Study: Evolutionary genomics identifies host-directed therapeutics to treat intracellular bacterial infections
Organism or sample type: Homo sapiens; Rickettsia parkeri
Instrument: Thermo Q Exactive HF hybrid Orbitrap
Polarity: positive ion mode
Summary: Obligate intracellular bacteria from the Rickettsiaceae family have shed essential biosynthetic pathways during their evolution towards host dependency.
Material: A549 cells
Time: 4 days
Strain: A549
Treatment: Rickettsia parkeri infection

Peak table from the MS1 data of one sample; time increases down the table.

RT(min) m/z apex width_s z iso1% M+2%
6.96 813.775 1.8e6 4 - - -
6.96 846.672 1.3e6 5 - - -
6.97 900.717 3.3e6 7 - - -
6.97 861.682 1.6e6 6 1 56 -
6.98 620.562 2.9e6 6 1 37 -
6.98 822.638 2.1e6 6 1 53 -
6.98 575.501 1.9e6 5 - - -
6.98 758.221 1.2e6 5 1 70 -
6.98 1160.002 1.2e6 3 - - -
6.98 820.656 4.6e6 5 1 38 -
6.98 763.641 2.6e6 5 - - -
6.98 837.672 1.4e6 5 - - -
6.98 1144.008 9.6e5 4 1 74 -
6.99 850.668 7.9e6 5 1 60 -
6.99 864.645 6.5e6 6 1 58 -
6.99 782.651 5.4e6 5 1 55 17
6.99 732.554 1.9e6 29 - - -
7.00 591.496 8.1e6 5 1 39 10
7.00 788.616 2.1e6 25 1 53 -
7.00 607.470 1.1e6 4 - - -
7.00 918.694 9.5e6 6 1 62 25
7.00 651.532 3.1e6 4 1 42 -
7.00 596.597 2.1e6 4 1 32 -
7.00 901.720 1.9e6 7 - - -
7.00 620.596 1.6e6 5 1 43 -
7.00 658.578 1.4e6 5 - - -
7.00 638.608 1.2e6 5 1 35 -
7.00 1161.006 1.1e6 3 - - -
7.01 629.550 1.2e7 5 1 39 10
7.01 758.603 8.8e6 11 - - -
7.01 1186.018 2.8e6 3 1 108 48
7.01 551.503 2.8e6 4 1 35 -
7.01 387.289 1.9e6 5 1 27 -
7.01 611.540 1.6e6 5 - - -
7.01 720.590 1.0e6 16 - - -
7.02 1181.062 1.6e6 3 1 65 -
7.03 799.604 1.9e6 5 - - -
7.03 672.591 3.6e6 5 1 51 24
7.03 314.277 2.8e6 5 - - -
7.03 871.689 2.7e6 10 - - -
7.03 1122.785 1.5e6 6 1 60 -
7.03 655.566 1.4e6 4 1 68 -
7.03 1257.096 1.1e6 4 - - -
7.04 633.486 5.5e6 6 1 40 13
7.04 1207.079 4.5e6 4 1 83 43
7.04 746.666 2.2e6 4 - - -
7.04 691.607 1.8e6 4 1 42 -
7.04 391.284 1.3e6 23 - - -
7.04 697.653 1.1e6 4 - - -
7.04 898.653 1.1e6 12 - - -
7.04 718.635 1.1e6 3 - - -
7.04 668.618 9.7e5 5 - - -
7.05 1212.034 9.1e6 4 1 76 39
7.05 824.616 4.9e6 6 1 55 -
7.05 759.609 4.3e6 6 - - -
7.05 683.502 4.3e6 5 1 39 18
7.05 745.595 1.3e6 13 - - -
7.05 795.438 9.0e5 4 - - -
7.05 645.545 7.8e6 5 1 47 13
7.05 595.530 4.6e6 5 1 45 -
7.05 650.572 3.9e6 6 1 40 19
7.05 1262.050 3.0e6 4 1 95 -
7.05 361.274 2.9e6 5 1 32 -
7.05 890.660 2.8e6 9 - - -
7.05 627.535 1.7e6 5 - - -
7.05 570.546 1.2e6 7 1 41 -
7.05 1258.099 1.2e6 3 1 64 -
7.05 722.667 1.1e6 7 - - -
7.05 926.732 1.1e6 10 - - -
7.05 732.651 1.0e6 3 1 52 -
7.05 653.584 9.2e5 6 - - -
7.06 341.305 1.1e7 5 1 25 -
7.06 603.534 8.1e6 6 - - -
7.06 688.588 8.0e6 6 1 47 -
7.06 690.602 4.1e6 4 - - -
7.06 579.535 4.0e6 9 - - -
7.06 553.519 3.8e6 5 1 41 -
7.06 311.258 3.0e6 5 1 22 -
7.06 696.650 2.7e6 4 - - -
7.06 1182.793 2.3e6 11 1 91 -
7.06 535.509 1.9e6 4 1 29 -
7.06 682.634 1.4e6 5 - - -
7.06 747.670 1.2e6 6 - - -
7.06 367.321 1.1e6 4 - - -
7.06 269.226 9.6e5 5 - - -
7.07 1233.093 2.0e6 4 1 97 35
7.07 561.524 1.5e6 8 - - -
7.07 597.565 1.2e6 9 - - -
7.07 287.237 1.1e6 5 - - -
7.08 748.585 6.5e6 5 1 47 9
7.08 1238.050 5.0e6 4 1 86 42
7.08 838.673 3.3e6 7 - - -
7.08 848.663 3.1e6 5 1 53 -
7.08 1170.024 1.5e6 8 1 88 46
7.08 891.665 1.5e6 8 - - -
7.08 636.593 1.1e6 5 1 47 -
7.08 804.647 9.4e5 5 - - -
7.08 808.664 8.3e6 5 1 51 -
7.08 552.572 6.3e6 5 1 42 12
7.08 837.682 4.7e6 6 - - -
7.08 604.538 3.5e6 6 - - -
7.08 714.604 2.0e6 5 1 49 -
7.08 632.598 1.4e6 6 - - -
7.08 666.566 1.3e6 4 1 33 -
7.08 1288.066 1.2e6 5 1 128 55
7.08 538.539 1.2e6 7 - - -
7.09 676.588 4.3e6 6 1 42 13
7.09 680.481 4.0e6 20 - - -
7.09 664.458 2.4e6 11 - - -
7.09 1196.039 1.4e6 7 - - -
7.10 659.502 3.8e6 9 1 47 17
7.10 596.561 2.7e6 9 - - -
7.10 1264.062 2.6e6 9 1 84 43
7.10 825.657 2.6e6 6 - - -
7.10 621.545 2.3e6 6 1 46 -
7.10 806.606 1.4e6 5 1 66 -
7.10 300.144 1.2e6 10 - - -
7.10 693.544 9.1e5 9 - - -
7.11 537.536 2.5e6 37 - - -
7.11 1197.042 1.4e6 7 - - -
7.11 1222.053 1.2e6 5 1 79 -
7.12 580.539 1.8e6 9 - - -
7.12 301.788 1.4e6 5 - - -
7.12 601.517 1.7e6 7 1 42 -
7.12 1496.957 1.0e6 5 1 88 -
7.13 634.614 2.2e6 6 1 46 -
7.13 652.672 1.4e6 34 - - -
7.13 616.565 1.2e6 6 - - -
7.14 620.598 9.4e6 6 1 51 11
7.14 832.664 8.5e6 6 1 58 19
7.14 750.559 5.6e6 37 - - -
7.14 792.668 4.6e6 6 1 61 20
7.14 744.590 2.5e6 14 - - -
7.14 630.619 2.0e6 5 1 43 -
7.15 594.582 6.9e6 5 1 46 11
7.15 896.701 3.3e6 9 1 21 -
7.15 602.588 3.2e6 6 - - -
7.15 576.572 2.7e6 5 1 52 -
7.15 642.580 1.7e6 6 1 36 -
7.15 264.269 9.0e5 7 - - -
7.16 766.656 2.0e6 5 1 60 24
7.17 801.620 1.1e7 9 - - -
7.17 806.648 4.0e6 5 1 45 -
7.17 578.587 3.9e6 5 1 51 14
7.17 776.608 2.1e6 7 1 23 -
7.17 758.570 1.3e6 9 - - -
7.17 804.588 9.5e5 5 - - -
7.17 604.602 1.5e6 5 1 42 -
7.17 365.305 1.2e6 6 - - -
7.17 740.619 1.1e6 4 1 51 -
7.18 849.684 2.8e6 5 - - -
7.19 774.638 5.5e6 6 1 50 -
7.19 802.622 3.3e6 6 1 20 -
7.19 808.621 2.5e6 7 1 51 28
7.19 842.718 1.8e6 6 - - -
7.19 301.792 1.6e6 15 - - -
7.19 902.700 1.0e6 4 - - -
7.20 846.674 1.1e7 6 1 58 15
7.20 824.616 1.0e7 5 1 51 -
7.20 830.663 6.4e6 9 1 47 -
7.20 876.686 4.2e6 6 1 58 -
7.20 1152.798 4.0e6 5 1 68 -
7.20 766.580 1.1e6 36 - - -
7.20 859.731 1.1e6 5 - - -
7.20 794.607 9.3e5 5 1 49 -
7.20 628.603 1.0e7 6 1 56 -
7.20 672.593 6.9e6 6 1 48 14
7.20 826.630 5.6e6 11 - - -
7.20 648.620 4.1e6 5 1 19 -
7.20 655.566 2.5e6 5 1 49 12
7.20 677.548 1.4e6 5 1 59 -
7.20 1293.877 1.4e6 5 1 87 42
7.21 698.608 1.2e6 5 1 58 -
7.22 646.578 7.3e6 5 1 43 -
7.22 629.551 3.5e6 6 1 43 -
7.22 651.576 2.3e6 5 - - -
7.22 836.701 1.4e6 5 1 66 -
7.22 668.595 7.2e6 5 1 51 15
7.22 733.719 3.6e6 6 1 49 14
7.22 704.667 3.2e6 6 1 46 12
7.22 747.734 3.0e6 6 1 50 13
7.22 630.613 1.6e6 8 - - -
7.22 805.697 9.7e5 5 - - -
7.22 876.646 9.3e5 6 - - -
7.23 823.668 9.3e6 6 1 51 -
7.23 822.635 2.4e6 6 - - -
7.23 538.557 2.2e6 5 1 35 -
7.23 770.606 1.9e6 13 1 56 -
7.23 651.532 1.8e6 5 1 53 -
7.23 655.528 1.6e6 6 1 45 -
7.23 603.592 1.2e6 6 - - -
7.23 690.651 1.1e6 5 - - -
7.23 861.643 9.4e5 6 - - -
7.24 650.572 5.1e6 5 - - -
7.25 648.585 9.0e5 5 - - -
7.25 860.640 1.7e6 12 - - -
7.25 632.598 9.6e5 6 - - -
7.26 784.619 4.7e6 12 - - -
7.27 848.651 1.4e6 6 1 50 -
7.27 650.608 2.1e6 6 1 45 -
